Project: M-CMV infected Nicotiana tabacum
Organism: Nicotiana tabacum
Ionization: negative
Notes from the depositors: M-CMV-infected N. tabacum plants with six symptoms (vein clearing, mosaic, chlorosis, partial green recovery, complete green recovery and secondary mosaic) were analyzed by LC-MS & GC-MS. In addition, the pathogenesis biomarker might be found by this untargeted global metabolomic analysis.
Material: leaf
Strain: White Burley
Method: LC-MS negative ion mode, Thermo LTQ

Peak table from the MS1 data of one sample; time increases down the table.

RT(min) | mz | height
2.16 | 370.0 | 7.6e2
2.17 | 292.1 | 3.5e3
2.17 | 201.1 | 2.1e3
2.17 | 937.8 | 1.9e3
2.17 | 246.1 | 1.8e3
2.17 | 230.2 | 1.6e3
2.17 | 835.6 | 1.5e3
2.17 | 452.6 | 1.5e3
2.17 | 271.2 | 1.4e3
2.17 | 388.3 | 1.2e3
2.17 | 428.4 | 1.1e3
2.17 | 240.1 | 9.9e2
2.17 | 499.3 | 9.4e2
2.17 | 384.1 | 8.7e2
2.17 | 858.3 | 8.0e2
2.17 | 319.1 | 5.4e3
2.17 | 440.4 | 4.6e3
2.17 | 627.8 | 2.9e3
2.17 | 253.1 | 2.9e3
2.17 | 244.1 | 2.6e3
2.17 | 308.0 | 2.4e3
2.17 | 446.2 | 1.7e3
2.17 | 381.2 | 1.2e3
2.17 | 509.2 | 1.0e3
2.17 | 447.4 | 1.0e3
2.17 | 493.2 | 9.2e2
2.17 | 895.5 | 8.8e2
2.17 | 370.4 | 8.1e2
2.17 | 518.1 | 8.0e2
2.17 | 872.2 | 7.4e2
2.18 | 438.2 | 3.5e3
2.18 | 646.7 | 2.0e3
2.18 | 321.2 | 1.6e3
2.18 | 248.2 | 1.4e3
2.18 | 266.2 | 8.9e2
2.18 | 291.3 | 7.3e2
2.19 | 412.1 | 2.7e3
2.19 | 335.0 | 1.6e3
2.19 | 413.1 | 1.5e3
2.20 | 407.2 | 2.2e3
2.20 | 725.4 | 1.9e3
2.20 | 249.1 | 1.5e3
2.20 | 429.4 | 1.2e3
2.20 | 445.2 | 1.1e3
2.20 | 434.3 | 1.1e3
2.20 | 506.8 | 8.0e2
2.21 | 111.1 | 2.8e3
2.21 | 287.1 | 1.2e3
2.21 | 451.0 | 1.1e3
2.21 | 579.3 | 9.7e2
2.21 | 317.4 | 8.6e2
2.21 | 289.0 | 4.8e3
2.21 | 245.1 | 3.5e3
2.21 | 386.2 | 1.5e3
2.21 | 242.1 | 9.3e2
2.22 | 688.1 | 2.4e3
2.22 | 86.2 | 1.4e3
2.22 | 288.3 | 1.3e3
2.22 | 423.2 | 1.2e3
2.22 | 546.5 | 1.0e3
2.22 | 344.3 | 8.6e2
2.23 | 449.2 | 8.7e2
2.23 | 444.5 | 7.8e2
2.24 | 222.6 | 5.8e3
2.24 | 247.1 | 3.8e3
2.25 | 357.1 | 1.9e3
2.25 | 605.1 | 1.1e3
2.26 | 289.0 | 4.4e3
2.26 | 389.2 | 1.9e3
2.26 | 160.1 | 1.4e3
2.26 | 385.0 | 1.2e3
2.27 | 517.1 | 4.0e3
2.27 | 417.3 | 2.2e3
2.27 | 461.2 | 2.1e3
2.27 | 278.4 | 8.4e2
2.28 | 307.2 | 4.0e3
2.28 | 318.7 | 2.7e3
2.28 | 433.2 | 1.3e3
2.28 | 251.0 | 1.0e3
2.28 | 635.4 | 1.0e3
2.29 | 368.1 | 4.3e3
2.29 | 434.3 | 1.3e3
2.29 | 367.3 | 1.2e3
2.29 | 363.2 | 7.7e2
2.29 | 350.4 | 7.5e2
2.29 | 407.3 | 1.5e3
2.29 | 408.4 | 8.1e2
2.29 | 435.3 | 7.5e2
2.30 | 336.4 | 3.4e3
2.30 | 421.0 | 2.1e3
2.30 | 398.2 | 1.9e3
2.30 | 385.4 | 1.0e3
2.30 | 415.2 | 9.3e2
2.30 | 228.2 | 8.9e2
2.30 | 330.2 | 8.5e2
2.31 | 514.3 | 1.7e3
2.31 | 321.3 | 1.5e3
2.31 | 516.4 | 7.5e2
2.32 | 236.7 | 3.8e3
2.32 | 725.3 | 2.4e3
